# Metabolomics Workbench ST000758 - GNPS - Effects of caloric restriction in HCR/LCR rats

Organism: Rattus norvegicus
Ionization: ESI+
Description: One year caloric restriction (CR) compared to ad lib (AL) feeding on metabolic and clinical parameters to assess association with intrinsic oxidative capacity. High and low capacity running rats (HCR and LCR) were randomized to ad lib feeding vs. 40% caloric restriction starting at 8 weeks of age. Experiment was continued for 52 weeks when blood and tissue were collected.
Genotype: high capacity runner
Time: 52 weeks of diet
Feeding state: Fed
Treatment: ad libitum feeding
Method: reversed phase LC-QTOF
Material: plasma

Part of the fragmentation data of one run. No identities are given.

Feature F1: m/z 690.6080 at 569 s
123.1205;3.0
133.1198;2.4
135.1174;2.8
147.1123;3.6
149.1389;3.4
161.0946;6.6
161.1303;4.1
175.1467;4.3
203.1054;9.5
217.1570;2.6
219.0981;2.6
243.2119;4.6
259.1691;3.3
275.1664;5.4
301.2306;3.3
303.2337;6.0
305.2415;2.9
305.2541;2.1
319.2293;3.4
320.2416;4.4
321.2379;7.5
322.2467;2.4
367.3323;9.1
369.3517;100.0
370.3533;21.8
371.3568;18.5
372.3635;4.7
396.3695;2.7
473.3969;17.7
529.4604;49.0
545.4507;17.7
546.4575;2.6
655.6513;35.5
673.5057;7.5
673.5852;32.7
673.6113;9.0

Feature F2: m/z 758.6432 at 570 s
125.0006;1.8
147.1173;2.0
161.1341;2.2
175.1511;2.3
184.0737;48.4
189.1642;1.5
229.1949;1.6
243.2069;2.1
257.2237;2.2
275.2771;1.5
281.0531;1.7
287.2729;1.4
313.2855;2.2
327.2298;2.2
369.3513;5.6
395.3628;2.5
397.3833;100.0
670.5623;1.9
723.6147;21.5

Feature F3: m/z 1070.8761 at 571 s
277.2169;6.8
295.2274;37.2
369.3517;58.4
663.4586;3.3
663.5699;100.0
680.5997;11.9
1070.8761;31.1

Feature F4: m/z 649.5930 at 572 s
88.1137;6.6
95.0883;2.6
133.1024;2.3
165.1647;3.4
173.1296;2.6
258.2758;1.6
275.2702;1.1
279.2302;11.2
367.3427;7.7
369.3508;1.3
371.3621;18.0
371.3852;3.9
455.3976;4.3
562.4064;19.0
593.5278;6.5
647.4985;3.4
649.5846;100.0

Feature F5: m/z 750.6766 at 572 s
88.1135;22.4
397.3802;0.9
451.3748;0.9
477.3983;0.7
577.5143;0.7
748.2876;0.6
750.6721;100.0

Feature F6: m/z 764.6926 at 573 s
59.0637;0.6
88.1143;0.7
102.1283;15.1
340.2835;0.6
369.3478;1.7
465.3900;5.7
467.4114;6.9
491.4052;3.6
491.8607;0.5
493.4232;6.8
519.4171;0.8
519.4409;3.5
521.4500;2.8
547.4701;4.1
549.4797;0.8
575.5018;8.8
579.5320;5.5
603.5392;0.9
747.5714;0.6
762.2281;1.0
762.2657;0.6
764.6825;100.0

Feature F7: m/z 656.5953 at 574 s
97.1070;1.9
135.1146;1.7
147.1177;4.2
161.1340;4.4
183.1703;1.3
187.1476;1.3
235.2381;1.5
247.2411;5.4
271.2246;7.9
273.2571;4.1
287.2743;4.2
309.0530;11.7
327.0544;5.3
365.3099;8.9
369.3526;100.0
370.3645;8.5
383.3280;23.8
385.3466;3.9
411.3399;2.0
439.3537;3.1
439.3801;18.3
549.2950;1.7
591.3652;12.6
591.3887;2.3
621.6187;4.9
639.3873;5.0
639.5632;13.3
639.5970;3.7
656.5903;63.3

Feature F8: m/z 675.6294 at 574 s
95.0868;1.5
123.1185;2.6
135.1184;2.7
145.1023;1.3
147.1151;1.7
149.1365;2.0
163.1503;2.5
175.1478;2.6
189.1637;1.8
229.1926;1.7
259.2495;3.2
275.2625;1.8
279.2341;11.5
305.2463;4.5
359.2974;8.0
360.3513;19.5
360.7737;1.3
367.3146;1.3
367.3370;5.1
369.3548;3.3
371.3690;2.8
385.3134;2.8
393.3516;1.3
395.3642;8.3
397.3806;35.5
491.4628;1.5
535.4662;2.0
563.4873;2.6
577.4949;1.9
640.6293;100.0
658.6017;1.7
658.6353;11.7
673.4579;2.3

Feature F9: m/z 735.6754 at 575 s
135.1165;2.1
147.1167;2.1
161.1325;2.8
175.1472;1.9
189.1640;1.5
215.1822;1.1
217.2002;1.2
229.1983;1.3
241.0860;2.8
243.2090;2.1
244.2128;1.8
257.2235;1.4
258.2328;1.4
297.1514;2.7
303.2313;4.1
304.2340;3.2
353.2141;2.9
369.3514;2.3
370.3548;3.2
395.3664;5.6
396.3708;7.8
397.0990;1.1
397.3821;70.7
398.3872;100.0
511.3729;1.5
567.4377;4.2
623.5035;14.0
679.5638;8.7
700.6096;62.3
700.7053;1.2
717.6245;2.1

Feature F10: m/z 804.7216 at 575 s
88.1135;17.1
102.1293;0.7
184.0709;0.8
397.3957;1.4
413.2676;5.3
414.2404;1.1
414.2724;4.9
500.6902;0.7
501.7020;0.5
507.4267;0.7
559.4808;0.5
577.5055;1.9
601.4999;0.6
621.4810;0.7
621.5078;0.6
739.6035;1.7
745.4493;0.6
787.6786;1.7
804.7115;100.0

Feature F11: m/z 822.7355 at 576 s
88.0793;1.1
88.1126;33.1
102.1281;1.6
184.0742;1.7
353.2099;1.0
369.3624;1.0
432.2399;0.8
475.3351;1.6
491.3250;1.2
511.3751;1.2
547.4779;1.3
567.4470;1.9
679.5443;0.9
740.5540;0.7
740.6201;1.5
745.6301;5.4
787.6518;1.0
804.5759;1.0
805.6784;2.1
805.7013;2.3
822.7332;100.0

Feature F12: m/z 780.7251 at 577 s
88.1136;47.1
184.0747;17.2
199.0797;6.8
221.0485;3.8
222.0646;6.7
223.0464;9.2
237.0418;9.2
238.0394;4.1
241.0887;12.9
297.1496;14.3
353.2167;26.3
369.3545;10.3
463.2852;3.8
475.3287;13.2
492.3567;9.9
493.3458;17.5
507.3340;4.0
511.3711;14.7
567.4336;18.9
567.4534;14.7
575.5030;8.6
597.4871;8.7
623.5049;93.2
679.5453;5.8
679.5787;18.6
715.5610;4.8
721.4680;5.4
721.4976;7.2
727.6046;5.4
733.5844;19.1
745.6170;100.0
745.7655;9.2
762.6501;4.9
763.6191;13.6
763.6417;19.8
778.2250;8.7

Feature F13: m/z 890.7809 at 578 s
279.2306;1.0
311.2444;0.6
451.3783;0.5
467.3710;0.6
491.3718;0.6
545.4547;3.0
551.5008;0.5
569.4530;1.2
571.4763;3.1
573.4819;1.4
575.5010;11.6
577.5179;21.7
579.5336;3.1
589.4816;3.3
591.4974;30.9
593.5112;6.7
595.4681;0.8
599.4945;2.0
601.5192;0.9
603.5330;3.1
605.5380;0.6
615.5148;0.5
617.5125;32.5
619.5254;1.0
621.4866;0.6
855.7424;4.8
873.7477;22.5
890.7753;100.0

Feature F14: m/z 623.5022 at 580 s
57.0739;0.7
181.0647;3.6
199.0765;49.2
213.0993;0.9
223.0802;0.9
239.2301;1.4
241.0856;61.5
255.1387;19.7
259.0939;2.6
279.1399;3.8
279.1526;1.5
296.1848;1.5
297.1491;55.6
311.1954;1.0
315.1642;1.1
353.2102;58.6
369.3475;1.1
385.3481;1.7
511.3797;25.9
511.4047;3.7
567.4382;41.7
567.4811;3.5
606.6121;2.2
606.6240;2.9
606.6582;2.2
623.5002;100.0

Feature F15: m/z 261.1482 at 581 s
59.0636;3.9
71.9520;8.5
98.9760;100.0
98.9842;15.0
99.9803;35.2
101.0084;5.1
102.1323;20.3
141.0043;26.9
141.0490;41.8
158.9960;89.6
160.0008;50.4
160.0393;69.9
201.0279;7.1
220.0561;22.4
226.1812;30.2

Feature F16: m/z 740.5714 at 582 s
135.1169;3.9
161.1347;3.6
169.0492;1.3
175.1513;1.7
203.1825;1.5
207.2090;1.2
215.1797;2.3
217.1924;1.5
233.2338;1.2
243.2141;2.6
257.2220;1.7
259.2464;1.7
261.2595;1.3
287.2782;2.3
301.2174;1.9
319.2292;2.1
325.2227;1.2
368.1758;3.3
369.3507;100.0
370.3512;2.5
425.3339;1.1
467.3994;4.6
481.4182;2.9
481.4359;1.3
495.4383;8.3
495.4529;2.6
509.4520;4.5
523.4717;2.9
691.6223;2.1
694.5674;17.0
694.5912;3.8
705.5943;1.8
705.6542;1.8
723.4650;1.8
723.5674;1.5
740.5764;60.5

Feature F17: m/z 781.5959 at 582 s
59.0634;7.3
88.1132;5.5
102.1270;0.8
146.9848;1.4
184.0714;2.3
239.0386;3.2
353.2270;0.7
369.3446;5.1
370.3529;0.7
475.3210;0.8
475.6580;1.6
476.3385;4.1
482.3702;3.3
493.3336;1.7
494.3429;2.5
509.4505;4.3
512.3839;2.6
549.4988;3.5
598.4955;6.5
623.4936;5.7
624.5001;7.1
680.5947;1.0
721.4961;7.6
721.5995;9.1
722.5025;3.9
746.5735;3.1
746.6244;38.9
746.7625;3.1
764.6230;10.3
764.6506;8.1
781.5909;100.0

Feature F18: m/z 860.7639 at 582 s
59.0608;1.9
88.1136;15.6
184.0711;5.2
313.2820;6.8
369.3435;15.5
547.4677;3.8
549.4862;100.0
549.5286;2.6
563.4670;3.9
573.4843;20.6
575.4937;33.2
575.5270;2.0
577.5087;16.6
587.4555;12.6
589.4850;2.7
601.5092;16.1
603.5282;22.2
603.5540;2.7
759.5620;10.5
800.4233;4.6
825.6754;4.7
843.6343;6.3
843.6928;20.2
843.7153;12.7
845.6565;6.4

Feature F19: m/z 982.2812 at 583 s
59.0616;1.3
221.0842;2.8
281.0481;2.6
291.2334;16.5
292.2385;4.7
299.0609;4.3
347.2549;3.5
355.0769;7.0
356.0741;5.2
429.0793;3.4
429.1116;2.6
431.0786;1.3
503.1165;3.4
504.0954;2.1
505.0956;1.4
505.1249;2.1
578.5266;3.0
603.5418;3.0
620.5681;3.1
646.5839;1.6
649.5192;3.1
655.5089;5.1
656.4574;2.4
656.4894;10.2
656.5279;2.4
657.5217;4.0
905.7125;1.4
905.7805;6.5
946.7574;1.9
946.7862;9.0
946.8442;11.4
964.7368;75.3
965.6545;3.8
965.7314;45.6
965.7670;9.9
982.2795;100.0

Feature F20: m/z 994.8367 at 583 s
199.1460;0.7
213.1643;0.8
293.2211;0.7
311.2320;1.0
369.3498;1.5
370.3506;0.6
591.4737;0.6
601.5144;0.8
603.5240;1.5
605.5495;0.7
621.4943;0.6
629.5474;2.7
631.5594;9.3
632.5689;5.8
633.5741;6.4
647.5167;2.8
648.5023;0.6
649.5143;5.9
651.5081;0.6
657.5775;4.6
659.5939;1.0
675.5361;0.9
677.5487;3.8
677.5856;0.6
679.5623;1.7
875.7143;1.6
879.7248;0.9
889.7294;0.6
941.8132;1.2
959.7985;54.8
976.8184;0.7
977.7405;15.0
991.6212;0.9
994.8373;100.0

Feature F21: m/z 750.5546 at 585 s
59.0647;1.9
88.1132;17.0
135.1204;2.4
215.1844;1.5
239.0743;1.4
257.0795;3.9
259.2394;2.2
295.1294;4.4
295.1391;1.6
303.2373;4.7
304.2348;4.4
313.1459;3.3
337.2757;2.8
351.1884;8.8
367.3308;3.5
368.3467;2.8
369.2002;6.5
369.3530;22.7
370.3562;39.6
371.3589;22.5
407.2618;5.9
453.4362;5.2
527.4575;5.6
621.4730;2.1
621.4960;6.4
672.5797;2.6
673.5433;2.6
673.5784;12.4
673.5997;8.7
677.5488;43.5
677.5914;3.4
697.7181;2.2
715.6597;26.8
733.6136;53.6
733.6693;2.3
750.5554;100.0

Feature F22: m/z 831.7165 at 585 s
59.0638;3.1
89.1154;0.8
100.1160;0.6
184.0708;5.0
261.2236;4.3
368.3407;0.6
370.3596;3.4
441.3071;2.5
509.4463;2.0
519.4417;3.4
533.4437;2.7
533.4665;1.4
534.4785;6.1
545.4706;6.2
559.4829;1.4
560.4648;1.4
571.4634;2.1
571.4895;2.1
572.4920;0.7
574.4801;2.8
732.5613;2.4
754.3961;2.4
758.5613;2.4
814.5233;1.7
814.6562;4.2
814.6992;3.8
831.7172;100.0

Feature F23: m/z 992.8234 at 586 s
119.0863;4.6
147.1195;3.1
199.1215;3.6
309.2250;9.0
311.2383;6.7
339.2957;6.3
369.3476;9.8
619.5546;4.2
629.5325;3.2
631.5632;88.4
645.4761;7.3
645.5281;3.2
647.4984;93.2
648.8655;4.3
649.5074;8.7
650.2612;4.3
653.5566;3.3
671.4830;5.5
671.5149;5.5
673.5173;20.9
677.5172;6.6
693.5551;8.6
695.5125;14.2
957.7228;3.9
957.7913;100.0
975.7120;5.1
975.7436;12.6
975.7905;17.9
975.8600;8.0

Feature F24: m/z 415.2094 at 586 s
88.1108;13.1
102.1298;15.1
103.1307;4.0
119.0867;19.6
133.0651;2.3
180.9763;5.4
205.1176;5.7
295.1981;6.8
415.2092;100.0

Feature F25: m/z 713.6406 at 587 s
131.0818;1.9
137.1003;1.5
159.0778;1.4
165.0930;1.5
177.0906;5.8
215.1380;1.7
233.1513;4.1
257.2217;1.2
303.2401;3.6
313.2588;2.7
317.2076;5.4
331.2625;2.7
343.2181;7.6
344.2274;6.0
345.2274;4.9
345.2502;5.0
370.3514;1.5
383.3651;4.8
401.3807;2.6
411.3625;3.4
429.3738;38.2
440.4205;2.0
468.4136;3.3
496.4394;4.2
678.6339;8.0
678.6696;5.3
695.6718;2.0
696.5059;4.5
711.2952;2.8
713.6379;100.0

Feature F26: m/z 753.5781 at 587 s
59.0634;0.8
88.1118;1.7
89.1160;0.8
325.2160;3.0
369.3634;0.7
453.3959;0.9
454.4243;0.8
469.3608;10.2
479.4003;0.6
480.4050;1.2
487.3704;0.8
524.4791;1.1
578.5297;0.9
624.4999;2.4
680.5613;0.7
693.5558;49.0
693.6557;0.9
735.7476;3.7
736.5020;1.8
736.6245;1.0
753.5759;100.0

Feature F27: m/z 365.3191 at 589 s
69.0792;2.0
81.0653;0.6
81.0748;1.1
83.0915;1.7
88.1126;2.3
91.0596;2.4
95.0835;0.6
133.1053;2.1
143.0844;1.5
144.9984;3.0
157.0993;11.8
159.1141;1.6
159.1248;1.6
169.1068;0.8
183.1182;5.0
210.1518;2.7
211.1545;6.7
242.9796;1.0
243.0192;2.9
261.0099;8.0
365.3206;100.0

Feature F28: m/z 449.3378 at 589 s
59.0628;100.0
59.0858;4.2
102.1277;3.3
247.2763;6.8
449.3322;78.7

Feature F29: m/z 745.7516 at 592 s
59.0618;1.0
88.1143;33.5
184.0804;3.5
369.3471;6.2
370.3541;2.5
489.3589;1.4
709.5571;58.0
745.7489;100.0

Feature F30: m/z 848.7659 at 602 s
59.0620;1.0
369.3378;0.9
369.3562;1.2
509.4575;1.5
533.4587;1.1
547.4722;1.2
548.4847;2.0
549.4759;5.8
550.4636;1.1
550.4809;4.1
550.5050;1.2
551.4995;10.8
552.4924;4.3
553.5018;1.6
553.5294;1.6
572.4617;2.5
573.4678;2.2
574.4787;4.3
574.5072;1.1
575.4934;10.8
576.4926;3.3
577.5092;6.6
578.5276;1.0
579.5257;2.5
601.5143;2.2
602.5062;1.4
603.5182;4.1
761.5891;3.5
813.7217;3.2
813.7534;4.7
831.6283;2.2
831.6526;2.0
831.6863;1.5
831.7250;12.3
831.8704;1.3
848.7535;100.0

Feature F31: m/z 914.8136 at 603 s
59.0636;0.6
88.1137;15.7
262.2574;0.6
577.5209;3.0
601.5184;0.6
603.5392;5.7
610.6098;0.9
612.6121;0.6
897.7410;2.0
897.7670;1.0
911.8401;1.0
914.8083;100.0

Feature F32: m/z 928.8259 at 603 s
60.0813;0.6
88.1132;5.1
102.1287;16.5
291.2224;0.9
577.5228;2.2
589.5310;0.7
593.2728;1.5
599.5064;1.0
611.2862;1.2
616.5034;1.1
629.4554;1.3
631.4913;1.5
648.6408;0.8
831.5399;1.7
835.5151;2.0
835.5461;1.2
847.5603;1.7
849.5423;0.9
863.5826;1.2
863.6060;1.0
893.6442;2.4
893.7885;6.8
910.7165;1.2
910.7719;0.6
910.8655;1.7
911.7238;9.2
925.6975;0.6
925.7748;1.2
925.8457;1.5
928.8188;100.0

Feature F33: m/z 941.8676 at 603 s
88.1136;100.0
89.1173;11.9
906.8412;3.8
924.7858;6.2
938.7665;3.9

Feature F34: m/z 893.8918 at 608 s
88.1135;90.7
89.1163;25.3
313.2834;10.3
324.0972;7.0
549.4825;32.6
574.5037;7.5
575.3854;8.4
575.5065;15.4
576.3859;15.9
576.5129;9.1
577.5065;12.6
578.5184;15.4
580.5363;8.4
591.4979;7.1
592.5098;7.6
594.5175;15.7
595.4372;12.8
597.4954;9.5
606.5444;7.2
606.5653;9.6
619.5507;7.3
620.5383;7.3
621.4780;6.8
621.4999;7.3
637.3969;7.4
806.5850;11.0
828.6592;83.4
846.6671;70.7
858.7053;100.0
858.7611;10.8
858.7999;12.0
864.7072;6.9
876.7165;40.0
876.7560;10.4
876.7930;12.1
890.8826;8.7

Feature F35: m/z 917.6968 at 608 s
88.1136;12.2
89.1175;1.6
102.1279;0.6
602.5170;0.7
661.4009;0.6
900.8350;0.6
917.6940;100.0

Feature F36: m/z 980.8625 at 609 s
102.1286;15.9
291.2334;2.6
347.2597;1.1
575.5001;0.7
655.5021;3.1
945.7971;1.4
945.8424;0.7
963.7242;27.5
963.8231;1.0
977.7146;0.5
980.8539;100.0

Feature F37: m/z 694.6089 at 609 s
123.1164;2.1
137.1308;2.9
149.1322;2.2
153.0906;5.9
155.0116;1.2
163.1472;2.5
187.1138;3.6
191.1074;4.2
191.1801;3.1
201.1244;1.5
205.1246;5.7
205.1911;3.8
219.1384;3.8
247.2437;3.6
253.2546;2.3
265.2509;7.0
297.2188;1.2
311.2405;2.8
383.3759;2.4
393.3062;2.8
407.2678;2.7
417.3385;7.2
431.3418;3.3
457.3639;12.5
471.3752;4.0
485.3902;4.2
553.4654;2.1
577.7045;2.1
579.5352;100.0
607.5123;1.3
677.4915;1.8
677.5837;30.5
677.6874;2.1
677.7176;1.4
692.3787;5.1
694.6124;96.1

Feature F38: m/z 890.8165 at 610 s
88.1136;26.0
549.4873;1.1
551.5022;1.7
575.5004;2.3
577.5185;3.0
597.4908;0.6
617.4874;0.7
873.7400;2.1
873.8193;0.6
890.8112;100.0

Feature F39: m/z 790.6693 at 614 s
123.1131;1.2
135.1176;2.4
147.1173;2.7
151.1447;1.4
161.1319;3.1
175.1476;1.8
184.0695;2.9
185.0759;1.3
189.1723;1.6
215.1796;1.6
219.2122;1.7
229.1890;1.2
233.2220;1.3
247.2387;1.6
257.2298;1.6
259.2407;2.9
285.2180;1.6
287.2880;1.1
303.2331;6.5
367.3320;4.8
368.1707;1.8
369.3522;100.0
435.3543;1.1
489.4016;2.5
490.3784;1.4
671.5775;26.6
755.7091;1.0
773.7784;1.1
790.6604;21.3

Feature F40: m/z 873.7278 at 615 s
123.1175;1.4
239.2379;2.8
245.2273;3.1
246.2304;1.5
261.2222;4.9
262.2259;2.5
263.2382;9.3
264.2411;4.5
313.2747;5.2
314.2779;2.8
319.2637;2.2
320.2667;1.4
337.2742;3.7
338.2783;2.4
339.2900;1.5
526.4694;2.0
550.4892;2.3
573.4877;27.9
574.4909;45.1
575.5010;81.4
576.5043;100.0
577.5179;19.5
578.5208;31.2
598.5822;1.9
599.5017;66.5
600.5052;89.8
601.5197;15.3
602.5205;31.5
604.5359;2.0
618.5159;1.3
744.6299;1.7
758.6453;1.6
838.7356;15.1
855.7427;2.8
856.7442;92.4
870.9668;9.6
